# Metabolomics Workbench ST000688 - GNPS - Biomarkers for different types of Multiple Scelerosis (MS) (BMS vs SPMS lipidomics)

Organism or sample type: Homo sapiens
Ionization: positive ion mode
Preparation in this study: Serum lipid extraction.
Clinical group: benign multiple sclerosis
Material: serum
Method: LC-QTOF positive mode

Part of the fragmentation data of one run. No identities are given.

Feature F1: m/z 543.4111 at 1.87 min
(104.1060 14.5)
(146.9824 8.3)
(325.2099 5.4)
(339.2863 11.3)
(483.1982 25.6)
(483.2534 4.7)
(484.2538 19.1)
(485.2649 100.0)
(487.1626 5.5)
(525.3917 5.3)

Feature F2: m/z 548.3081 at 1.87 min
(104.1062 2.4)
(162.9555 4.6)
(184.0729 20.8)
(324.2828 2.2)
(327.2929 2.0)
(488.3181 1.5)
(489.2377 29.7)
(530.3610 2.1)
(531.2919 2.3)
(546.6483 1.5)
(548.3128 100.0)

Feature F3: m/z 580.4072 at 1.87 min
(104.1064 4.3)
(184.0726 16.9)
(440.2520 6.2)
(504.3463 6.7)
(522.3563 100.0)
(580.4088 25.5)

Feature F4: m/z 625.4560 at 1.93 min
(104.1067 21.3)
(184.0716 1.3)
(565.3400 1.0)
(607.3795 0.9)
(625.4548 100.0)

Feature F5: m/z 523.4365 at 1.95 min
(104.1071 20.7)
(105.1102 5.1)
(124.9997 5.6)
(184.0730 100.0)
(185.0761 26.0)
(340.2938 4.5)
(505.3501 41.3)
(505.4257 4.8)
(523.4343 5.8)

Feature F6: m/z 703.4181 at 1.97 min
(104.1148 1.2)
(133.0854 5.7)
(177.1120 1.5)
(184.0705 6.1)
(194.1144 1.7)
(309.2013 2.0)
(325.2108 7.3)
(520.4022 2.6)
(532.3386 3.5)
(540.2006 14.0)
(572.3568 3.6)
(621.4200 7.5)
(642.2936 1.0)
(643.2382 1.0)
(643.3074 21.4)
(643.3975 1.9)
(644.3649 2.7)
(686.5209 4.9)
(703.4233 100.0)

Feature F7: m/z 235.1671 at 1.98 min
(57.0715 5.6)
(57.0768 1.3)
(156.0754 1.6)
(179.1045 14.9)
(218.1067 3.2)
(235.1680 100.0)

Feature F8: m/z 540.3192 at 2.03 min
(104.1063 22.7)
(133.0866 5.9)
(146.9794 11.5)
(180.9543 4.6)
(203.0069 8.1)
(262.0784 7.3)
(327.2004 7.2)
(327.2859 36.4)
(437.2050 7.1)
(469.3978 14.7)
(473.2632 98.3)
(481.2328 7.5)
(482.3642 36.3)
(487.3824 7.5)
(487.4132 41.8)
(505.4255 100.0)
(522.4271 13.0)
(523.4172 11.7)
(523.4386 36.9)
(540.3204 86.4)

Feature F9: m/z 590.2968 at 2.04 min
(59.0610 4.1)
(104.1060 8.8)
(184.0735 6.2)
(327.2905 8.2)
(473.2628 61.3)
(531.2773 9.6)
(532.3382 100.0)
(590.2953 87.1)

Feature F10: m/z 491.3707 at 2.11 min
(95.0923 1.0)
(211.1292 9.9)
(237.1461 2.3)
(239.1602 11.4)
(240.2281 1.5)
(275.1962 2.3)
(277.2150 0.9)
(303.2308 4.4)
(319.2673 1.0)
(379.0959 1.7)
(403.3567 7.2)
(413.3421 2.9)
(431.3017 1.8)
(431.3525 16.6)
(435.1527 1.1)
(435.2335 1.4)
(449.3630 1.2)
(455.3347 1.4)
(456.3396 3.0)
(473.3774 1.9)
(474.3744 0.9)
(491.3716 100.0)

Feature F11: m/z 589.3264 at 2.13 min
(59.0621 14.4)
(309.2049 0.6)
(339.2513 0.7)
(529.3203 0.9)
(531.2739 0.6)
(531.3564 0.7)
(571.4367 0.7)
(587.4404 0.7)
(589.3294 100.0)

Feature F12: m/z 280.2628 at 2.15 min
(121.0278 4.5)
(149.0224 100.0)
(150.0259 93.8)
(205.0844 4.9)
(206.0878 11.0)
(280.2622 4.3)

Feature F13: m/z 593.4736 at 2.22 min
(277.2132 1.7)
(279.2332 1.5)
(319.1916 1.3)
(337.2052 1.1)
(339.2477 1.1)
(340.2504 1.6)
(341.2565 1.7)
(403.3529 0.9)
(441.3799 1.1)
(463.3021 1.2)
(473.2899 1.1)
(511.1953 1.6)
(533.3128 1.2)
(533.3531 4.2)
(539.4435 1.3)
(552.4392 1.2)
(557.4554 8.3)
(558.4606 4.5)
(575.3667 0.9)
(575.4653 15.8)
(576.4639 1.1)
(593.4747 100.0)

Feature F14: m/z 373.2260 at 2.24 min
(81.0728 16.2)
(95.0865 11.3)
(96.0871 5.7)
(109.1029 14.6)
(124.1188 7.8)
(133.0989 6.7)
(134.1053 8.1)
(164.1470 7.5)
(166.1720 7.5)
(245.2285 8.2)
(246.2292 52.1)
(263.2353 9.4)
(264.2396 100.0)
(282.2505 13.7)
(284.2653 12.8)
(295.1890 21.7)
(313.2106 14.4)
(331.9524 6.4)
(332.2739 6.4)
(338.2771 87.9)
(355.3409 6.6)
(356.2868 45.2)

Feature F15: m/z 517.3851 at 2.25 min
(237.1464 12.4)
(239.1637 3.3)
(265.1808 0.9)
(293.2105 1.2)
(301.2166 1.8)
(303.2341 3.0)
(321.2379 2.7)
(415.2022 1.2)
(457.1834 1.9)
(458.2923 3.8)
(459.2679 2.2)
(499.4172 0.8)
(499.4486 0.8)
(517.3856 100.0)

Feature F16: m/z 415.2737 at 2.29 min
(295.1943 100.0)
(313.2047 43.1)
(331.2165 5.6)
(355.2154 12.0)
(355.2527 6.2)
(373.2274 4.6)

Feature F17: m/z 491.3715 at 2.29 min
(100.1111 0.6)
(149.0914 1.4)
(211.1342 1.2)
(239.1623 12.0)
(267.0395 2.3)
(275.1998 4.3)
(303.2293 2.7)
(311.1707 2.0)
(323.1010 4.2)
(379.1674 7.7)
(413.3371 1.1)
(431.2536 2.3)
(431.3480 6.7)
(431.3781 1.8)
(435.2272 11.0)
(455.3410 2.4)
(455.3967 1.8)
(491.3695 100.0)

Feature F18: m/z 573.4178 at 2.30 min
(261.0501 4.6)
(295.1941 1.6)
(453.1845 37.6)
(471.1958 15.9)
(513.3289 5.7)
(537.4331 2.6)
(546.3606 2.7)
(555.4279 5.3)
(555.4385 3.7)
(555.4601 1.6)
(571.5698 3.3)
(573.4163 100.0)

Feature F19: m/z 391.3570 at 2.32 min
(149.0224 81.5)
(167.0326 12.5)
(249.2561 4.2)
(279.1578 8.1)
(391.3558 100.0)

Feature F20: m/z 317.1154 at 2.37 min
(98.9755 7.0)
(134.1123 7.4)
(154.9351 4.5)
(204.1680 4.6)
(214.9534 4.1)
(247.1743 5.0)
(256.9638 100.0)
(259.2808 10.0)
(274.9758 23.3)
(281.2031 5.4)
(281.2429 8.1)
(292.9838 4.1)
(299.2378 5.9)
(300.2646 8.0)
(317.1158 88.2)

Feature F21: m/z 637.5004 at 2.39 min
(104.1062 2.2)
(184.0729 6.5)
(185.0770 2.2)
(297.0137 1.6)
(321.2084 2.5)
(339.2182 1.5)
(357.1971 0.7)
(359.2147 0.9)
(444.1858 1.0)
(462.1914 0.9)
(474.1879 0.7)
(491.3137 0.7)
(506.3646 2.1)
(518.2181 0.8)
(521.2620 4.5)
(577.2867 4.1)
(577.4509 2.8)
(581.2369 1.0)
(619.4075 2.0)
(635.4177 1.4)
(635.4739 0.7)
(637.4994 100.0)

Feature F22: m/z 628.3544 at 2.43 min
(104.1072 68.0)
(105.1103 12.9)
(465.2344 25.9)
(487.2794 41.7)
(546.3519 100.0)
(568.3340 13.6)
(628.3540 56.8)

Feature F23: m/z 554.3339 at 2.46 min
(104.1070 18.0)
(125.0004 8.9)
(146.9806 1.5)
(162.9450 2.1)
(166.0624 4.1)
(184.0738 32.2)
(203.0071 7.5)
(262.0798 8.0)
(323.2257 2.8)
(341.3057 5.7)
(412.1996 1.7)
(465.2155 1.4)
(487.2787 4.0)
(494.1724 3.8)
(496.3376 1.7)
(503.2536 1.7)
(506.2905 6.9)
(506.3566 4.1)
(524.3760 1.4)
(537.3992 2.1)
(546.3518 1.8)
(554.3339 100.0)

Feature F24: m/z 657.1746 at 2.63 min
(525.1790 4.4)
(528.1893 5.3)
(581.2440 15.2)
(582.2452 8.5)
(583.2499 9.3)
(584.2522 28.9)
(637.3043 35.5)
(638.3081 23.5)
(639.3118 7.0)
(640.3148 100.0)
(654.3308 4.8)

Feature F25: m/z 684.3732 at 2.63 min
(337.0247 0.9)
(499.2197 0.8)
(526.1819 1.2)
(527.1833 2.1)
(581.2432 2.6)
(582.2477 4.1)
(583.2487 9.5)
(637.3073 1.6)
(638.3043 2.5)
(639.3126 13.1)
(643.3127 19.0)
(661.3276 14.6)
(682.1584 1.1)
(684.3702 100.0)

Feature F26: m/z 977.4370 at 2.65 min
(659.2874 100.0)
(660.2908 19.1)
(977.4385 75.1)

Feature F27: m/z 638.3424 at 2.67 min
(337.0235 10.2)
(338.0272 6.3)
(393.0863 10.0)
(394.0900 8.9)
(469.1176 4.6)
(470.1214 7.3)
(525.1801 14.6)
(526.1834 31.4)
(581.2426 24.5)
(582.2457 100.0)

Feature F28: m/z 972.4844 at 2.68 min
(581.2426 14.6)
(637.3054 100.0)
(638.3097 21.3)
(654.3326 28.3)
(655.3353 5.5)
(972.4834 16.7)

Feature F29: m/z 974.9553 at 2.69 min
(581.2421 13.7)
(637.3051 100.0)
(638.3087 19.0)
(654.3310 16.4)
(659.2872 72.9)
(660.2906 13.1)
(974.9583 57.7)

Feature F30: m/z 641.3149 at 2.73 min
(337.0246 5.5)
(361.2328 12.8)
(393.0885 4.8)
(469.1187 8.1)
(525.1816 33.6)
(528.1906 6.9)
(529.1926 7.9)
(581.2435 66.9)
(584.2521 13.7)
(585.2557 39.9)
(641.3178 100.0)

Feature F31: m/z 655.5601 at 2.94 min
(59.0622 12.8)
(526.1820 9.1)
(581.2418 5.5)
(582.2470 36.0)
(638.3093 100.0)
(655.5618 90.9)

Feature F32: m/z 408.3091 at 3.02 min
(81.0185 13.0)
(94.0255 5.0)
(136.0723 4.3)
(150.0875 6.0)
(164.1036 4.8)
(178.1198 8.3)
(192.1345 6.0)
(195.1210 4.3)
(206.1495 8.3)
(220.1653 6.2)
(221.1735 62.7)
(222.1823 6.7)
(236.1603 4.2)
(248.1603 5.6)
(249.1685 4.4)
(250.1769 100.0)
(266.1713 31.3)
(362.3025 23.9)
(406.2917 19.1)
(408.3075 63.2)

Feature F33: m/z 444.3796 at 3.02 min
(59.0620 100.0)
(444.3772 92.0)

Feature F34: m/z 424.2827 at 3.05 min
(96.9925 4.9)
(222.1256 3.3)
(237.1487 49.4)
(239.1465 3.5)
(252.1392 4.3)
(265.1422 3.0)
(266.1517 16.4)
(323.2275 9.3)
(341.2397 3.3)
(364.1431 2.4)
(378.2784 8.2)
(392.3146 2.3)
(422.2717 17.3)
(424.2825 100.0)

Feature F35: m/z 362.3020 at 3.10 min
(57.0719 7.1)
(71.0855 4.6)
(95.0858 4.1)
(253.2522 25.9)
(271.2637 5.0)
(327.2888 100.0)
(345.2995 59.9)
(362.3028 68.8)

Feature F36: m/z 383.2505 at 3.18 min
(301.1383 6.1)
(323.2244 100.0)
(341.2350 43.2)
(359.2444 5.1)
(383.2537 22.2)

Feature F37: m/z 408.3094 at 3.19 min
(81.0191 16.1)
(94.0257 7.3)
(149.0217 12.1)
(150.0877 6.3)
(164.1029 10.5)
(178.1175 15.0)
(192.1341 9.1)
(195.1208 10.1)
(206.1504 9.6)
(220.1642 5.9)
(221.1733 65.0)
(236.1613 8.7)
(248.1598 6.0)
(249.2048 24.0)
(250.1757 79.7)
(266.1709 31.8)
(278.2068 24.0)
(362.2997 31.4)
(391.2850 6.7)
(391.3394 14.6)
(406.2943 12.5)
(408.3085 100.0)

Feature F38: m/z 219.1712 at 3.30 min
(98.9749 92.1)
(119.0836 4.0)
(121.1017 4.9)
(133.0999 5.3)
(159.0315 19.4)
(161.1327 4.6)
(177.0430 5.6)
(203.1418 24.9)
(219.1738 100.0)

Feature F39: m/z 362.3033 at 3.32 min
(57.0707 2.7)
(71.0861 3.7)
(85.1029 3.4)
(95.0844 2.9)
(253.2513 16.5)
(271.2605 5.4)
(327.2896 57.6)
(345.3009 36.9)
(362.3029 100.0)

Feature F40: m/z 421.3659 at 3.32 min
(57.0713 0.7)
(112.9989 1.9)
(113.0045 7.2)
(169.0240 15.6)
(231.0141 0.7)
(256.9582 0.7)
(256.9990 4.8)
(275.0137 2.3)
(313.9969 4.8)
(321.1445 2.5)
(361.1432 3.5)
(403.3559 6.4)
(421.3652 100.0)

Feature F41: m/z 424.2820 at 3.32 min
(96.9941 3.5)
(222.1233 7.5)
(236.1391 2.9)
(237.1488 65.4)
(252.1381 3.5)
(265.1410 4.8)
(266.1501 18.8)
(282.1455 3.4)
(310.1424 7.1)
(323.2240 30.9)
(341.2336 12.0)
(359.2449 7.1)
(378.2745 6.6)
(407.3378 5.0)
(424.2816 100.0)

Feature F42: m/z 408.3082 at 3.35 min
(81.0190 16.1)
(94.0264 6.4)
(136.0722 4.0)
(150.0881 6.1)
(164.1036 7.7)
(178.1192 9.1)
(192.1355 6.2)
(206.1507 10.8)
(220.1664 10.3)
(221.1744 81.5)
(222.1818 4.5)
(236.1619 5.5)
(248.1619 5.4)
(249.1699 4.2)
(250.1774 100.0)
(266.1725 27.3)
(294.1673 5.0)
(362.3029 32.8)
(408.3094 37.5)

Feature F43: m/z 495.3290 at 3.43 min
(301.1414 2.8)
(374.9396 1.6)
(393.3285 2.2)
(413.2668 24.3)
(417.3732 5.0)
(435.2359 1.7)
(435.3792 5.6)
(463.3844 1.2)
(477.4123 4.2)
(495.3267 100.0)

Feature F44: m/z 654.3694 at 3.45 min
(353.1861 7.8)
(581.2434 6.6)
(581.2779 13.5)
(637.3073 38.8)
(637.3403 100.0)
(654.3659 11.8)

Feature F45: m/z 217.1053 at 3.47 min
(98.9738 19.7)
(111.0422 7.8)
(115.9546 2.7)
(116.9835 1.3)
(121.0667 1.4)
(155.0651 1.5)
(155.0777 6.9)
(157.0151 18.7)
(157.0839 1.6)
(217.1039 100.0)

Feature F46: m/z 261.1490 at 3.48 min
(82.9993 6.0)
(98.9754 100.0)
(99.9774 25.8)
(121.1000 4.8)
(140.0009 25.1)
(140.0090 5.2)
(141.0045 38.5)
(158.9931 10.8)
(159.0349 31.9)
(159.9982 8.3)
(160.0336 24.5)
(177.0412 17.4)
(178.0430 11.7)
(219.0915 6.5)

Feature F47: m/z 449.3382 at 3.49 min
(59.0616 100.0)
(149.0216 15.9)
(431.3548 6.7)
(431.3958 7.6)

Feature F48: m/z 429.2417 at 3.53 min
(165.0898 52.6)
(205.1240 3.0)
(310.2836 5.9)
(341.1443 2.2)
(347.2949 2.2)
(429.2376 100.0)

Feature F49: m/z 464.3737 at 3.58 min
(74.0976 63.2)
(165.0899 83.2)
(171.1366 12.6)
(341.0200 3.9)
(429.0941 8.8)
(429.3705 50.4)
(446.3736 12.0)
(446.4096 3.4)
(447.1163 10.9)
(447.3824 3.6)
(464.3762 100.0)

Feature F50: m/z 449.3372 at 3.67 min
(59.0617 100.0)
(417.3320 9.4)
(431.3531 9.3)
(431.3833 11.5)
(449.3334 78.4)

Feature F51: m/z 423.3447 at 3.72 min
(81.0712 1.6)
(83.0841 0.7)
(109.0984 0.8)
(151.1496 0.7)
(195.1010 1.1)
(265.2224 1.3)
(316.0110 1.4)
(362.9958 1.5)
(363.2917 3.1)
(373.3087 2.1)
(378.9911 2.1)
(387.3617 2.6)
(391.3788 1.6)
(405.3072 1.6)
(405.3697 14.2)
(405.4081 1.1)
(423.3434 100.0)

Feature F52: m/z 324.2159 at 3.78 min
(124.1128 4.9)
(149.0225 100.0)
(205.0825 33.7)
(242.2495 6.9)
(279.1571 49.1)
(307.2447 7.7)
(324.2152 66.8)

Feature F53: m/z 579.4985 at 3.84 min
(293.2451 2.8)
(301.1399 50.6)
(403.3479 7.2)
(419.3481 6.9)
(421.3674 2.9)
(433.3669 3.7)
(525.4675 2.9)
(543.4783 13.1)
(544.4841 7.7)
(561.4852 68.6)
(577.6276 4.4)
(579.4969 100.0)

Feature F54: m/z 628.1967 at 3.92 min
(207.0308 4.7)
(223.0631 24.6)
(266.9979 13.5)
(281.0507 19.3)
(285.0099 6.4)
(297.0827 7.7)
(341.0161 15.6)
(355.0692 84.5)
(359.0265 4.1)
(371.0999 100.0)
(429.0883 15.4)
(445.1202 27.8)
(593.1548 7.1)
(611.1691 4.1)
(628.1938 53.7)

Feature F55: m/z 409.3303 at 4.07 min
(149.0222 31.1)
(150.0255 13.2)
(167.0332 4.4)
(168.0358 2.7)
(195.1197 3.5)
(349.2758 5.8)
(349.3154 2.0)
(391.3596 2.9)
(392.2847 3.6)
(392.3451 3.0)
(409.3283 100.0)

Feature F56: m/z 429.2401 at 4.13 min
(59.0625 3.6)
(83.0488 0.6)
(88.1133 1.4)
(110.1064 0.7)
(128.9547 1.2)
(165.0875 1.7)
(249.0362 2.2)
(309.2073 1.2)
(310.2716 0.9)
(369.2022 0.7)
(429.2399 100.0)

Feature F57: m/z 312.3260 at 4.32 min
(57.0716 1.8)
(74.0961 0.8)
(91.0540 15.4)
(149.0224 20.4)
(205.0844 7.5)
(295.1884 2.3)
(295.2110 1.8)
(312.3254 100.0)

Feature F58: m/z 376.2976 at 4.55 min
(162.9445 10.3)
(222.0168 7.7)
(256.9633 99.9)
(262.2504 9.1)
(274.9729 24.5)
(292.9460 4.4)
(316.9033 5.4)
(341.2502 9.6)
(347.2339 5.2)
(356.2409 44.4)
(376.2997 100.0)

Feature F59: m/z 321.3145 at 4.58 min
(55.0586 1.7)
(69.0774 14.2)
(98.9749 4.5)
(123.1163 7.6)
(149.0222 4.2)
(219.1703 3.4)
(275.1610 15.1)
(303.2394 4.0)
(321.3181 100.0)

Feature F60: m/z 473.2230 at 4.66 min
(147.0197 12.4)
(147.1160 4.8)
(165.0299 5.2)
(229.0016 4.7)
(249.0665 5.9)
(305.0335 4.3)
(305.1295 11.0)
(361.0961 9.5)
(361.1923 27.3)
(417.1587 100.0)
(417.2546 14.6)
(473.2213 44.4)
